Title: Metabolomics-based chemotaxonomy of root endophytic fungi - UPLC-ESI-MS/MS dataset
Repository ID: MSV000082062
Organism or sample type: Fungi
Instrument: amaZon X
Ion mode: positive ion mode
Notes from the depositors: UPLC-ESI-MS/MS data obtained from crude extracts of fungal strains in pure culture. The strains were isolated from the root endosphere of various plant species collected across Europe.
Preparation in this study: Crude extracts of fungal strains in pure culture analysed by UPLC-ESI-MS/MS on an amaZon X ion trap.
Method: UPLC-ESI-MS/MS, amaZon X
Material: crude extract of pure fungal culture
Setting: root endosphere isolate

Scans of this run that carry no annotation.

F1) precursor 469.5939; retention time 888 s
175.0998(423)
230.0880(527)
231.1973(436)
257.0600(386)
267.1435(455)
269.0941(338)
283.0546(929)
328.1942(428)
356.3228(660)
379.2809(388)
382.0832(372)
408.2502(533)
409.3795(375)
423.3204(999)
425.3717(584)
438.2558(514)
450.1751(904)
451.0902(966)
451.3619(459)
452.0310(567)
452.2588(646)
467.2789(452)

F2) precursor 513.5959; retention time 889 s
256.2566(448)
257.2281(143)
283.2414(610)
327.1625(360)
349.2382(96)
398.1813(177)
399.2583(129)
457.4275(115)
468.5143(100)
469.2457(430)
470.2776(127)
471.2339(999)
472.2243(362)
473.3153(230)
479.2637(112)
482.5058(97)
490.7981(117)
494.3606(298)
495.2600(225)
496.2693(177)
501.1155(132)
509.4308(175)

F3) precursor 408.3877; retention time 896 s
188.1277(55)
226.1419(353)
227.1637(66)
240.1640(194)
242.2135(65)
255.1848(68)
268.1788(249)
282.2031(54)
294.1693(57)
308.2912(65)
322.2632(95)
336.2076(66)
350.2683(862)
351.2597(251)
364.3345(360)
365.3104(125)
366.2786(999)
367.3230(201)
380.2733(311)
381.3077(95)
390.3163(295)
391.2882(116)

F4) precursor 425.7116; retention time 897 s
187.1662(118)
191.0230(150)
245.1152(211)
283.1536(188)
284.1922(225)
285.2210(166)
301.2110(110)
315.1859(318)
339.1410(116)
363.2136(127)
365.2057(143)
366.2140(148)
379.1788(138)
381.1988(108)
384.1771(158)
389.2857(121)
391.2704(290)
406.3054(285)
407.0096(291)
407.3015(618)
408.2397(405)
409.2727(999)

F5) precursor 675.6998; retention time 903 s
285.0789(162)
286.0283(89)
329.0579(59)
336.1310(84)
350.1786(58)
375.3981(58)
389.1541(634)
390.1346(204)
407.2304(103)
419.1524(558)
420.1536(143)
504.3184(83)
541.2933(999)
542.3032(304)
549.2769(78)
549.8376(97)
563.1932(99)
617.2985(98)
645.3985(156)
646.3542(84)
657.3458(399)
673.4075(82)

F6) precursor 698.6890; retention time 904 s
385.2919(415)
386.2643(89)
501.3285(999)
502.2776(320)
503.2720(45)
515.3609(47)
517.2599(56)
519.2909(640)
520.2802(156)
533.3320(42)
635.2738(47)
652.7004(46)
653.3145(484)
654.3582(169)

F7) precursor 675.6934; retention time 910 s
335.2121(142)
336.1586(570)
350.1920(325)
389.1533(398)
419.1494(361)
463.2880(246)
525.2579(246)
541.3190(350)
549.2624(276)
563.2831(577)
564.1549(321)
565.3715(198)
615.3354(137)
630.4059(200)
637.2623(155)
655.3243(151)
656.4053(310)
657.3350(322)
657.5652(187)
658.4260(217)
673.1467(248)
673.4233(999)

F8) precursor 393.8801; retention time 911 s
134.1342(905)
135.1260(84)
171.0581(154)
173.1148(999)
174.1306(74)
197.1344(86)
199.0601(79)
213.1383(253)
221.1396(86)
225.0906(52)
239.1110(56)
249.1535(61)
251.1665(91)
267.1563(92)
268.2292(91)
282.1856(57)
291.1275(64)
311.2030(53)
322.2620(225)
323.2432(330)
324.2605(72)
377.3159(59)

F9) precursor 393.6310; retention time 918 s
199.1422(84)
211.1448(102)
251.1750(67)
252.1571(43)
267.1732(215)
268.1422(999)
269.1791(349)
270.1715(52)
283.2051(54)
309.2168(67)
323.2293(42)
335.3054(139)

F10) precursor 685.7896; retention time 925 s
344.0522(43)
418.2407(196)
422.2089(116)
437.2718(163)
478.2088(100)
515.2391(60)
529.3344(106)
542.4921(244)
589.2723(246)
615.2722(81)
619.2094(348)
640.2032(999)
641.2377(426)
644.0842(79)
646.1776(62)
667.6226(93)
671.3032(145)
677.2408(104)
681.1774(230)
683.4902(174)

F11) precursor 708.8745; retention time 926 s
607.3163(206)
608.3137(108)
663.4075(999)
664.3367(466)
665.3644(55)

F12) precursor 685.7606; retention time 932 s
345.9908(92)
391.2201(69)
393.2092(86)
429.0706(82)
482.2730(68)
515.2092(54)
515.3997(67)
543.5846(58)
569.8381(99)
583.9923(96)
615.3389(74)
616.3392(102)
629.3344(90)
640.2850(999)
641.3726(371)
652.3656(58)
667.5208(157)
668.4498(160)
669.4545(156)
673.7097(101)
681.4765(165)
683.4146(194)
